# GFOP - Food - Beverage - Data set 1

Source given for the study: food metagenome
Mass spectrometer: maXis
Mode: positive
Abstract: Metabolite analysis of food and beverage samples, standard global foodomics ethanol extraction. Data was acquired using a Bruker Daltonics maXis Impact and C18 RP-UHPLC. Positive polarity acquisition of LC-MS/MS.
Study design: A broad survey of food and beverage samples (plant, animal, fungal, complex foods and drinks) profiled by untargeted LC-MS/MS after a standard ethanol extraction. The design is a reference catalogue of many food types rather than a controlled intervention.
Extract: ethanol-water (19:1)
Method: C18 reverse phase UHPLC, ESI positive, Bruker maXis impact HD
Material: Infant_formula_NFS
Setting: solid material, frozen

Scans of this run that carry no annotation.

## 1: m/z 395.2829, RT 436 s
Product m/z    RA
=============================
109.105        2.9
395.283        100.0

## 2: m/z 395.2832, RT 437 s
Product m/z    RA
=============================
119.088        3.1
395.282        100.0

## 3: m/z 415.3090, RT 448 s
Product m/z    RA
=============================
81.074         2.2
98.987         3.2
123.120        2.7
133.105        2.6
155.011        12.0
263.241        5.1
415.310        100.0

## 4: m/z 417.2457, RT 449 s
Product m/z    RA
=============================
95.087         3.1
98.986         6.5
109.103        3.8
119.088        4.1
155.013        13.9
263.238        4.2
415.309        100.0

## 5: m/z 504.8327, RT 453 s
Product m/z    RA
=============================
121.067        22.0
122.072        18.5
133.089        32.9
165.094        37.4
177.117        23.9
247.209        31.6
291.233        39.2
359.212        21.2
461.272        100.0
462.272        33.2

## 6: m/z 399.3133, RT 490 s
Product m/z    RA
=============================
175.018        10.6
231.083        5.9
399.314        100.0

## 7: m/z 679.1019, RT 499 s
Product m/z    RA
=============================
144.080        2.4
184.076        25.6
283.267        22.5
284.268        2.9
350.263        4.8
350.762        3.2
353.271        100.0
354.278        5.7
677.491        2.5

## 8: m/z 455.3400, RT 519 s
Product m/z    RA
=============================
452.346        2.9
455.339        100.0

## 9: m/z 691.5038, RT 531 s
Product m/z    RA
=============================
184.083        3.6
311.296        7.5
312.301        3.7
395.279        19.1
691.504        100.0

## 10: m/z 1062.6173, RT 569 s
Product m/z    RA
=============================
152.074        3.8
220.038        12.3
466.138        6.4
597.493        100.0
598.497        43.4
599.498        9.6
816.523        15.2
817.528        8.3
1026.603       4.7
1062.620       8.6

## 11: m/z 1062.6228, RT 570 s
Product m/z    RA
=============================
152.072        5.8
220.040        14.2
250.051        4.2
466.137        7.2
597.493        100.0
598.497        41.4
599.501        8.4
816.519        18.3
817.527        7.2
1062.617       6.3

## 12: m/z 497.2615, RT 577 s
Product m/z    RA
=============================
494.571        100.0
495.345        3.2
495.574        44.9

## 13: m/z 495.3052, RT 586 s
Product m/z    RA
=============================
363.205        1.5
495.305        100.0

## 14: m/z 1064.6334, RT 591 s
Product m/z    RA
=============================
152.072        5.0
220.039        15.2
448.124        4.2
466.135        9.2
599.508        100.0
600.512        42.3
601.513        11.3
818.535        19.8
819.545        8.3
1064.634       8.0

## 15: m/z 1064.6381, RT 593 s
Product m/z    RA
=============================
152.072        4.7
220.039        13.6
448.126        4.2
466.137        7.8
599.508        100.0
600.511        40.4
601.514        9.5
818.537        17.8
819.544        10.2
1064.631       8.8

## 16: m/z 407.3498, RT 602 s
Product m/z    RA
=============================
86.100         5.3
125.003        7.1
184.075        100.0
185.080        6.3
264.272        63.0
265.273        11.8

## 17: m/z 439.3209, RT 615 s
Product m/z    RA
=============================
174.032        4.3
439.323        100.0

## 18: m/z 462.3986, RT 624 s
Product m/z    RA
=============================
137.060        12.6
151.077        7.3
153.056        100.0
167.069        10.1
175.077        7.8
179.072        12.9
193.087        36.9
207.104        7.9
417.340        30.4
418.343        11.3

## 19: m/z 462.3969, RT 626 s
Product m/z    RA
=============================
137.062        20.6
153.056        100.0
154.059        11.9
175.078        5.5
179.070        15.0
193.089        22.3
207.104        11.3
399.326        5.6
417.309        5.7
417.343        18.9

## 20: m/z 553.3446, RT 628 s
Product m/z    RA
=============================
441.225        14.8
442.218        5.0
497.283        100.0
498.289        25.2
550.632        45.9
551.375        10.1
551.640        18.6

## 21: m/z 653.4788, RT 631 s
Product m/z    RA
=============================
184.074        6.0
317.210        10.0
653.477        100.0

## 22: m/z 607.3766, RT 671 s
Product m/z    RA
=============================
549.415        100.0
605.422        27.8

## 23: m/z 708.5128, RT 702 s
Product m/z    RA
=============================
439.208        9.0
495.270        52.6
496.275        18.7
551.333        88.6
552.333        34.3
607.396        97.5
608.398        43.8
663.459        100.0
664.461        38.5
665.465        12.1

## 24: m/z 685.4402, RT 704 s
Product m/z    RA
=============================
685.440        100.0

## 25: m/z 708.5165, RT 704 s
Product m/z    RA
=============================
439.206        9.3
495.270        61.5
496.274        22.3
551.333        91.3
552.335        35.5
607.396        100.0
608.399        43.8
609.403        9.2
663.458        95.5
664.461        46.6

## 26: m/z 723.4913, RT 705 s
Product m/z    RA
=============================
495.269        11.8
551.333        16.0
552.336        5.9
607.396        16.8
608.397        7.5
663.458        14.9
664.463        5.6
685.440        100.0
686.443        33.0
687.447        5.3

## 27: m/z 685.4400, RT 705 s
Product m/z    RA
=============================
685.440        100.0

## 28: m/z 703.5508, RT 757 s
Product m/z    RA
=============================
265.180        13.8
266.182        3.3
293.210        8.7
411.353        3.4
439.381        6.0
481.388        5.0
503.373        11.5
504.371        6.3
531.401        5.5
703.549        100.0

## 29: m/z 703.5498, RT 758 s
Product m/z    RA
=============================
265.180        19.1
266.183        3.8
293.213        3.5
311.224        3.0
439.377        5.2
461.365        3.2
481.394        3.7
503.373        18.4
504.384        3.5
703.550        100.0

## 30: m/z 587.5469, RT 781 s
Product m/z    RA
=============================
587.412        4.8
587.549        100.0

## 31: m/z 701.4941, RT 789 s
Product m/z    RA
=============================
158.965        3.4
184.075        5.7
226.952        15.5
383.317        4.5
405.303        3.5
411.345        6.8
433.329        7.4
633.507        100.0
634.511        47.1
635.511        9.1

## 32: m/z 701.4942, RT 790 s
Product m/z    RA
=============================
184.073        30.6
383.315        6.4
411.349        6.4
516.475        8.5
561.497        6.8
633.507        100.0
634.511        36.5
635.522        7.0
640.471        10.9
699.535        6.3
